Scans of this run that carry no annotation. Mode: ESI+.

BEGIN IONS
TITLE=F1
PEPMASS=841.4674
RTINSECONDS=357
432.2269 100
434.2251 29
433.2302 21
435.2259 5
END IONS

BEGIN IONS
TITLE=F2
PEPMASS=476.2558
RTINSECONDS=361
476.2545 100
474.2733 14
442.1599 12
179.0690 11
132.9897 10
410.1721 10
164.1185 10
155.1102 9
300.2381 9
473.3064 9
116.9939 9
272.1333 9
381.1814 9
183.0162 9
END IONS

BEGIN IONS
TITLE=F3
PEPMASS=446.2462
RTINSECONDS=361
446.2454 100
357.1782 18
365.1605 13
277.0671 12
258.0581 11
343.2898 11
231.0925 10
104.9983 9
302.1067 9
165.0172 9
369.1361 9
399.1878 9
295.1560 9
330.2408 9
END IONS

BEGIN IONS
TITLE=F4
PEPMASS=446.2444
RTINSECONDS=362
446.2445 100
403.1921 3
399.1886 2
357.1732 2
443.2358 2
444.2369 1
416.1185 1
315.2356 1
410.2667 1
204.0904 1
214.9181 1
285.1866 1
322.6999 1
175.1095 1
END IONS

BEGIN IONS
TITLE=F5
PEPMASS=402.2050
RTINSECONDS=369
402.2031 100
342.1808 48
221.0411 19
343.1863 16
357.1819 14
259.1233 10
400.2796 10
122.1005 9
306.1146 9
399.2137 9
104.9980 9
248.1413 9
249.1832 8
295.1929 8
END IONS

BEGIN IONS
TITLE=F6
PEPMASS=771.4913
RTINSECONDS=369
771.4845 100
207.1035 10
95.0120 10
434.1519 10
287.1647 9
133.0568 9
232.1460 9
164.0926 9
350.2713 9
403.2116 9
375.1861 8
613.2806 8
179.1059 8
402.2291 8
END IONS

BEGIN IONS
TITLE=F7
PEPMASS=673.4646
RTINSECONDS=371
359.2177 100
337.2330 48
360.2214 19
341.2062 18
191.0672 15
338.2397 9
245.1093 9
149.0917 7
357.1690 6
215.1406 5
361.2248 5
150.0637 4
179.0673 3
353.1994 3
END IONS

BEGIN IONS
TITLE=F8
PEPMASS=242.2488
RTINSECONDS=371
242.2475 100
201.1834 18
183.1747 3
202.1905 2
191.0969 2
191.7936 2
111.0793 2
199.0829 2
209.1161 2
117.0689 2
240.0930 2
164.1155 2
219.0513 2
225.0418 2
END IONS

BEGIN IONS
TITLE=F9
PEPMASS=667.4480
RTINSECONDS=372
239.0943 100
335.1891 54
353.2000 53
257.1063 44
439.2370 25
336.1915 23
371.2111 18
209.0841 17
351.1818 11
271.1230 11
275.1131 10
354.2033 10
245.1073 10
440.2397 9
END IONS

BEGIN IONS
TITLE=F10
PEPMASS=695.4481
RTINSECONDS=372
359.2176 100
383.2183 60
381.1982 43
384.2208 40
337.2327 36
253.1566 35
217.0824 34
191.0658 27
365.2067 27
385.2307 24
361.2339 24
363.1879 21
382.2006 20
360.2184 18
END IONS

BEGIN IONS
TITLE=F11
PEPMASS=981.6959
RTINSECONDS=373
667.4440 100
239.0950 83
353.1992 72
335.1878 72
257.1053 49
359.2162 27
535.3288 26
668.4498 26
439.2322 21
336.1905 19
240.0978 19
371.2101 14
354.2008 12
258.1085 11
END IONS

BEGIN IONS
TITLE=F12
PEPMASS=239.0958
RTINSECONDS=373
227.0960 100
239.0934 96
107.0946 59
177.1059 48
143.0472 46
210.0929 44
215.2182 44
149.0211 37
181.1171 36
209.0787 36
98.9948 35
133.0293 35
183.0696 35
135.0107 34
END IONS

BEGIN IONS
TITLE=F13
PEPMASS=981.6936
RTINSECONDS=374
335.1886 100
667.4443 91
239.0954 91
353.1985 60
257.1052 46
535.3304 32
359.2168 31
668.4485 27
439.2358 23
336.1911 21
240.0981 13
354.2027 13
371.2091 10
341.2029 10
END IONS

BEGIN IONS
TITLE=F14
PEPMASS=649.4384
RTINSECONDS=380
337.2346 100
338.2368 21
177.1245 13
235.1285 11
335.1904 9
353.1983 6
236.1319 6
339.2407 5
332.2209 5
211.0671 5
319.2202 4
508.3018 4
354.1991 3
356.2342 3
END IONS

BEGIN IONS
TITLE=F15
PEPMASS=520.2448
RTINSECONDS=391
520.2411 100
331.2247 8
165.0527 7
316.1618 6
253.1450 6
123.1187 6
367.6649 6
130.0733 6
371.1879 6
189.1213 5
213.0894 5
293.2132 5
233.0325 5
286.2315 5
END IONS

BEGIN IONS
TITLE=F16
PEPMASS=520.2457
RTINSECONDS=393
520.2442 100
518.3256 1
END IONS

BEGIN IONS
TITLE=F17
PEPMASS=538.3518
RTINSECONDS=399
538.3493 100
520.3356 24
521.3447 16
382.2361 10
507.4846 7
535.3386 7
491.1671 6
469.1156 6
321.0822 6
322.1137 5
384.2421 5
283.0620 5
412.2017 5
437.6555 5
END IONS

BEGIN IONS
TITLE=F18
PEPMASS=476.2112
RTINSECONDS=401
476.2098 100
162.0414 38
353.1288 38
354.1325 36
474.3542 19
355.1270 11
364.1398 11
454.1967 11
163.0466 10
273.1255 10
175.1305 9
332.1165 9
201.1215 9
429.2812 9
END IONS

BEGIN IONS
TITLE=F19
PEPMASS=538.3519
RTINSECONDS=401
538.3505 100
520.3400 43
521.3467 27
382.2393 17
425.1963 12
499.0016 8
519.4850 8
260.9851 8
473.3412 8
229.0455 7
305.3320 7
497.3048 7
211.0607 7
511.7887 7
END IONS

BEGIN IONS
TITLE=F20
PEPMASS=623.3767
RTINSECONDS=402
623.3757 100
256.1629 21
621.3765 17
621.2542 9
357.1101 9
296.0454 8
228.1638 8
184.1243 8
323.1647 8
208.1017 8
619.4529 7
245.7928 7
270.3138 7
490.2686 7
END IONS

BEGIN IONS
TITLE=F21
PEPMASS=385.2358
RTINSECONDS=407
217.0837 100
385.2333 42
258.1591 41
299.1603 31
367.2223 26
369.2387 17
205.0831 15
176.0815 12
217.1202 12
218.0872 11
121.0250 11
259.1674 10
215.1421 10
369.2036 10
END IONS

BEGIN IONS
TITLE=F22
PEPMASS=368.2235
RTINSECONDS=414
368.2215 100
145.0995 11
157.0993 9
309.2028 7
285.1519 7
129.0698 6
185.0978 6
326.1967 6
141.0715 5
163.1534 5
172.0182 5
322.6890 5
348.2633 5
119.0803 5
END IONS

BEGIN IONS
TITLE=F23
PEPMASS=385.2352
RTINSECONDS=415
177.0524 100
309.2029 36
382.2684 32
175.1065 20
383.2718 18
260.1352 15
385.2346 14
234.0896 13
178.0925 12
382.3212 12
137.0606 12
265.2076 12
367.8597 11
177.0982 11
END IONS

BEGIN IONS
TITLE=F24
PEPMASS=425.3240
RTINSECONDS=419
425.3230 100
323.2213 42
282.2137 15
113.0223 10
407.3171 9
324.2231 9
349.1834 7
183.0958 7
297.2071 6
311.2211 6
312.2191 5
237.0767 5
194.1023 4
235.8454 4
END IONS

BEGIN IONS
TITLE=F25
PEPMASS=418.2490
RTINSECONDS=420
418.2481 100
127.1484 4
416.3890 3
379.2066 3
149.0287 3
235.0971 3
308.2149 2
250.1018 2
368.1232 2
195.1156 2
416.7316 2
340.8932 2
267.2339 2
292.7638 2
END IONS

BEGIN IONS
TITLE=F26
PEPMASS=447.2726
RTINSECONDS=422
447.2713 100
79.1051 11
445.2533 8
189.1297 8
129.9895 7
183.0268 7
155.0035 7
271.1327 7
401.2086 7
154.9812 7
183.0915 7
335.1558 6
160.0819 6
297.2383 6
END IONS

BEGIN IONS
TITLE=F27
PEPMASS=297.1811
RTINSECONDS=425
297.1786 100
295.1942 14
266.7623 12
112.9986 11
162.9755 10
235.0940 10
115.1049 9
85.9986 9
218.2040 9
161.1311 9
211.1272 9
139.1099 9
213.0779 9
201.1808 8
END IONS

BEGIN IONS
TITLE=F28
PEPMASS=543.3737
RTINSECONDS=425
291.1611 100
309.1744 35
540.3643 32
310.1751 27
541.3602 27
382.2384 15
543.3657 14
292.1651 11
295.1596 9
174.0733 9
265.0811 8
333.2092 8
383.3998 8
438.2560 8
END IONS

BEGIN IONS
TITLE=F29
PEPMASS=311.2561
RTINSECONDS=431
311.2522 100
291.1584 26
309.1982 13
195.0738 10
159.1690 9
178.9915 8
152.9979 8
268.1640 8
253.1734 8
309.1297 7
245.1284 7
141.9569 7
190.0886 7
177.1299 6
END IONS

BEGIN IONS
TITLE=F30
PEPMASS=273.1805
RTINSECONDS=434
273.1801 100
229.2152 10
230.2208 9
125.1276 9
194.1955 8
271.0772 7
158.9607 5
211.2053 5
230.1613 4
142.1633 4
138.1345 4
121.0999 4
193.1923 4
123.1165 4
END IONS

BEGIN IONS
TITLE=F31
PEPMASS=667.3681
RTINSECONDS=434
667.3669 100
391.2136 6
129.0924 5
664.4732 5
371.1612 5
222.1464 5
293.1724 5
552.3311 5
173.0193 5
377.1783 5
311.2691 5
416.2278 5
128.9613 5
175.1147 5
END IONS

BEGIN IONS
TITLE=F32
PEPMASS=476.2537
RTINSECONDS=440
476.2521 100
99.0782 7
311.1394 6
163.0696 6
189.0788 6
220.9882 6
203.0738 6
474.2988 6
337.1042 6
419.2585 6
278.2243 5
446.2333 5
193.0224 5
259.1333 5
END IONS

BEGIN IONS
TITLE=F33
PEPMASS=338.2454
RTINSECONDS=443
338.2449 100
235.1283 33
194.1302 17
320.3006 14
165.1988 11
183.0351 10
302.2951 9
319.3079 9
149.1382 9
294.2336 9
186.0035 8
258.9349 8
293.2137 7
149.0894 7
END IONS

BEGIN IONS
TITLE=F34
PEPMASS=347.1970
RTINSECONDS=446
347.1958 100
219.2077 4
304.6681 4
150.1240 3
101.0210 3
163.1203 3
119.0825 3
147.0840 3
195.1072 3
111.0480 3
345.2509 3
57.8955 3
175.1068 3
221.1148 3
END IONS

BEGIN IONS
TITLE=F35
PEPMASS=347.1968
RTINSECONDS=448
347.1956 100
155.0976 5
311.2410 4
163.1635 4
263.1792 4
132.0945 4
345.0801 4
303.2257 3
329.2465 3
161.1335 3
142.0755 3
175.0304 3
297.2896 3
309.1424 3
END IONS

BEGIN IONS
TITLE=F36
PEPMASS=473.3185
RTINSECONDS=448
341.1794 100
342.1801 43
303.2311 23
135.1157 11
181.1165 11
161.1307 10
173.1319 8
149.1319 8
193.1606 8
471.3027 7
236.1815 7
321.1562 7
245.0861 7
438.1384 6
END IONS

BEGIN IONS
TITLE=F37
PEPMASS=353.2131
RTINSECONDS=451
353.2124 100
152.0144 15
186.0029 7
168.9791 6
351.2897 6
273.1849 6
322.2389 5
310.0486 5
178.1673 5
351.1669 5
110.9516 4
347.1836 4
183.1077 4
169.0088 4
END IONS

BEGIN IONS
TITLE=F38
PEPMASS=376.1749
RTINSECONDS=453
207.9868 100
374.3056 52
376.1724 37
208.9911 31
121.0643 21
335.1425 13
207.9325 12
321.6924 12
335.2414 12
135.0642 12
317.1698 12
98.1040 11
356.1706 10
269.1929 10
END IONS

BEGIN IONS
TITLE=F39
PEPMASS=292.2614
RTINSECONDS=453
292.2600 100
168.0959 33
160.1334 27
267.1626 24
271.1568 13
229.2181 12
122.0721 12
160.0895 11
129.0586 11
105.0676 11
107.0845 10
273.2209 10
177.1162 9
193.1192 9
END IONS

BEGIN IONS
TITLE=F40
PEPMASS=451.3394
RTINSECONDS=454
451.3380 100
448.2648 17
325.2285 14
349.2356 13
449.2840 12
308.2336 11
259.9124 10
332.2798 9
341.1209 9
348.2188 9
110.0206 9
293.2066 9
267.1633 8
351.2820 8
END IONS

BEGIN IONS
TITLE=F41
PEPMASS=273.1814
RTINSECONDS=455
273.1778 100
230.2195 40
229.2160 21
271.2821 15
212.2089 13
248.2303 11
230.1341 9
206.8060 8
96.0918 7
123.1166 7
271.1445 7
211.0838 7
231.2193 7
235.1030 7
END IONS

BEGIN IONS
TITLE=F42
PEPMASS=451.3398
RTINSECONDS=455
451.3372 100
448.2726 40
449.2753 28
349.2315 26
308.2348 23
337.2301 17
433.3226 17
364.1511 12
103.0677 11
147.1130 11
283.1824 11
305.2102 11
348.9953 11
234.0667 11
END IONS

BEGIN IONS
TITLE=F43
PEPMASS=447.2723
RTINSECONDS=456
447.2714 100
445.2808 7
320.2054 5
432.3214 5
273.1843 4
393.2080 4
205.0438 4
322.1265 4
182.0909 4
198.0819 4
405.9622 4
221.1035 4
334.1798 4
353.2239 4
END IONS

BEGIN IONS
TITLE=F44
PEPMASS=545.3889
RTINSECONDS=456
317.1770 100
318.1807 26
335.1867 25
319.1792 12
273.1797 12
274.1822 12
351.6662 10
308.7496 9
173.0769 9
212.2101 9
224.1055 9
333.1655 9
245.1223 8
128.0791 8
END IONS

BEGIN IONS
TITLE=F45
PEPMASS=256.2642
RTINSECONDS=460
256.2633 100
223.9500 11
102.0940 6
189.1665 6
95.0858 6
102.1101 6
204.0476 6
198.1911 5
105.0675 5
115.1091 5
153.1309 5
254.2605 5
145.0587 5
91.0540 5
END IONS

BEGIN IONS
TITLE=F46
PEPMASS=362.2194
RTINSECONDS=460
172.1143 100
362.2147 18
173.1149 16
174.1112 10
317.1751 8
140.1204 7
97.1050 6
298.7085 6
319.1414 6
315.0975 6
151.0911 5
342.1765 5
149.0189 5
135.1149 5
END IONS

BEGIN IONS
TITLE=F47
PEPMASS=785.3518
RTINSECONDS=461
424.1400 100
426.1374 44
172.1152 28
425.1434 17
427.1396 17
219.0417 16
174.1137 9
116.0521 9
428.1321 7
270.0186 7
201.0319 7
173.1207 6
268.0302 5
286.0404 4
END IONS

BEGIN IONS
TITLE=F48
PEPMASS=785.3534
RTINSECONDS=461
424.1397 100
426.1371 57
425.1432 33
172.1144 30
219.0442 17
116.0529 15
427.1435 14
221.0422 8
251.0160 7
173.1168 6
268.0225 6
311.0907 5
235.0219 4
309.0963 4
END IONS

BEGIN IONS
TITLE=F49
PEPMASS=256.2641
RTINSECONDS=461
256.2632 100
135.0804 6
97.0973 5
210.1136 5
223.9469 5
165.0581 5
248.7913 5
141.0315 5
151.0057 4
254.2486 4
100.0732 4
196.9884 4
215.9201 4
219.1372 4
END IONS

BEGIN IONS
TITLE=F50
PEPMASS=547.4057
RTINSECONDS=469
293.1781 100
311.1904 57
547.4079 31
294.1812 15
312.1906 11
545.3542 9
329.2030 6
237.2227 6
222.0961 6
142.9856 5
292.2464 5
48.9540 5
159.1164 5
529.2059 5
END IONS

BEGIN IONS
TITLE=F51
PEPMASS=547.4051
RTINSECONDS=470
293.1783 100
311.1895 47
294.1810 26
547.4017 19
312.1950 15
295.1799 6
329.1999 6
299.1996 3
293.2289 3
END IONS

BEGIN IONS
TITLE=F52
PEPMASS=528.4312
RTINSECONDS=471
293.1772 100
311.1870 77
294.1805 21
237.2191 21
219.2116 20
525.2899 20
274.7033 18
255.2334 17
526.2917 14
312.1939 13
215.1135 12
407.2371 11
477.7856 11
255.1727 10
END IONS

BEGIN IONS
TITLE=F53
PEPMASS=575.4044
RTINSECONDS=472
575.4005 100
299.1949 95
300.1981 31
323.1982 12
531.4227 12
295.2092 8
278.2015 7
277.1973 6
296.2088 6
532.4277 6
179.0690 6
301.1967 5
322.1889 5
371.1654 5
END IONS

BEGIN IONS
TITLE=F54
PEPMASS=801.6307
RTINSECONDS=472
293.1785 100
547.4027 85
311.1895 42
294.1827 24
548.4049 23
549.4161 9
312.1931 7
295.1866 4
END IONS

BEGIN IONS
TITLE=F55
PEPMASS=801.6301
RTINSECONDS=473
293.1787 100
547.4036 73
311.1891 44
548.4054 32
294.1824 18
549.4001 7
312.1950 6
329.1996 4
295.1724 4
334.2099 4
END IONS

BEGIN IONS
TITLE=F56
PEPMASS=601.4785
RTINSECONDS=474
299.1953 100
300.1990 28
349.2094 23
308.1429 20
325.2728 12
307.1376 8
350.2093 8
309.1520 7
562.3713 7
303.2975 6
344.1949 6
311.1441 5
347.2456 5
327.2912 4
END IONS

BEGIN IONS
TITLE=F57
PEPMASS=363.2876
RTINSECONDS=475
363.2861 100
179.0680 53
299.1989 18
361.2676 11
179.1086 9
221.1211 8
279.1941 8
346.8122 7
193.0802 7
201.0027 7
291.1855 7
125.0341 7
283.0750 7
127.0540 7
END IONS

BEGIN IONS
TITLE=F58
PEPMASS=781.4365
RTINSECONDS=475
781.4335 100
255.2319 11
779.5095 8
547.4055 6
401.3167 6
717.4030 5
277.2050 4
299.1904 4
274.2018 4
401.8163 4
293.1754 3
379.2139 3
531.2582 3
571.8693 3
END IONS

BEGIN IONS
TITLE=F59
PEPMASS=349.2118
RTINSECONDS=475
349.2093 100
309.1541 67
327.1629 60
347.2471 36
329.1621 30
310.1598 29
177.1268 29
142.9854 25
325.1746 25
151.1155 24
180.1077 23
223.0340 23
241.0572 23
287.2795 23
END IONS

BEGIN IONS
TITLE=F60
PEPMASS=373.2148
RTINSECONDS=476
293.1812 100
311.1910 51
330.2527 41
207.9901 34
223.1145 31
371.1875 29
325.2179 25
259.2293 25
370.2975 24
176.1460 24
329.2540 24
337.3286 24
191.1026 23
335.2831 23
END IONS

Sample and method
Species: Cyanobacteria
MS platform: maXis
Preparation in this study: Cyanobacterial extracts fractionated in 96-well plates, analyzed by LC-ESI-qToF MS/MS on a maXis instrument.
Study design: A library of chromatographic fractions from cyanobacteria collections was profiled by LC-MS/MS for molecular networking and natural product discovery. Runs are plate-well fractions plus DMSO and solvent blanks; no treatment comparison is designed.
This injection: method: LC-ESI-qToF MS/MS, maXis
Study: Cyanobacteria
Accession: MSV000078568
